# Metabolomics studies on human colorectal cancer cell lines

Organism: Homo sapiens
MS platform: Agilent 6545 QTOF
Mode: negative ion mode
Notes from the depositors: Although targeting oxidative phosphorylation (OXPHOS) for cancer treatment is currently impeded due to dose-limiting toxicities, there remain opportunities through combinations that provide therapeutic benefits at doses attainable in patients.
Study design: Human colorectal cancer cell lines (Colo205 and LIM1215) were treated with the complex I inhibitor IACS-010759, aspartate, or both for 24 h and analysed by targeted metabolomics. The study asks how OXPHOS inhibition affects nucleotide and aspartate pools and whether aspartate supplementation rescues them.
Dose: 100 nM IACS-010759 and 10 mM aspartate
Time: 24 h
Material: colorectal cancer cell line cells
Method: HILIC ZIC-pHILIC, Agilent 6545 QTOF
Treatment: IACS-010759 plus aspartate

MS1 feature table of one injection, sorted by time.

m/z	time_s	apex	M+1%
372.098	545	2.9e3	-
164.051	546	2.8e3	-
394.998	547	5.4e3	-
247.461	547	3.6e3	-
297.172	547	2.3e3	-
342.046	548	3.2e3	-
251.031	548	2.8e3	-
344.041	549	6.4e3	-
247.454	549	3.6e3	-
434.121	549	3.6e3	-
434.099	550	7.4e3	-
293.197	550	2.5e3	-
235.025	551	2.7e3	-
195.033	552	4.1e3	-
250.976	552	3.1e3	-
237.141	553	8.9e3	-
326.034	553	5.5e3	-
110.976	553	4.2e3	-
594.989	553	2.7e3	-
297.152	554	5.6e3	-
189.031	554	4.4e3	-
189.049	554	2.8e3	-
297.173	554	2.7e3	-
326.051	554	3.7e3	-
195.050	554	2.4e3	-
336.897	555	3.2e3	-
498.977	555	2.3e3	-
326.031	556	6.6e3	-
436.109	557	4.4e3	-
471.966	557	4.0e3	-
469.944	557	2.9e3	-
220.108	559	4.5e3	-
251.033	559	2.4e3	-
233.020	560	9.2e3	-
233.039	561	4.5e3	-
253.036	561	2.2e3	-
253.017	562	3.8e3	-
331.000	562	3.2e3	-
444.995	563	5.1e3	-
416.112	563	6.3e3	-
323.079	563	4.6e3	-
571.186	563	4.0e3	-
195.005	563	2.6e3	-
344.061	564	4.1e3	-
282.102	564	3.5e3	-
634.074	564	3.0e3	-
571.213	564	2.4e3	-
146.082	565	1.0e4	-
400.055	565	7.5e3	23
88.052	565	5.7e3	-
256.059	565	2.3e3	-
60.009	565	4.0e3	-
321.081	566	6.7e3	-
250.979	566	2.5e3	-
399.057	566	2.5e3	-
436.110	567	4.9e3	-
244.100	567	3.9e3	-
392.091	567	3.8e3	-
445.200	567	3.8e3	-
346.013	567	3.0e3	-
262.067	567	2.6e3	-
88.040	567	1.1e4	-
247.456	567	3.7e3	-
530.278	567	3.3e3	-
445.224	567	2.4e3	-
321.102	568	3.5e3	-
295.002	568	3.3e3	-
456.234	568	3.1e3	-
438.240	568	3.0e3	-
594.989	568	2.7e3	-
103.999	569	9.0e3	-
146.096	569	5.4e3	-
104.011	569	3.9e3	-
544.294	569	3.5e3	-
235.025	569	2.7e3	-
244.119	569	2.4e3	-
96.978	569	2.3e3	-
392.067	569	6.9e3	-
240.085	569	6.5e3	-
352.098	570	1.1e4	27
339.221	570	3.3e3	-
240.103	570	3.1e3	-
84.021	570	3.1e3	-
373.104	570	3.0e3	-
323.102	570	2.7e3	-
581.958	571	2.7e3	-
817.144	571	2.4e3	55
144.030	571	2.4e3	-
166.070	573	2.6e3	-
331.001	574	3.0e3	-
344.062	575	3.5e3	-
120.053	576	5.5e3	-
190.088	577	2.5e3	-
252.997	577	2.2e3	-
281.002	577	5.8e3	-
250.976	578	2.4e3	-
394.998	579	5.2e3	-
164.034	581	5.1e3	-
189.048	582	2.7e3	-
436.110	584	4.1e3	-
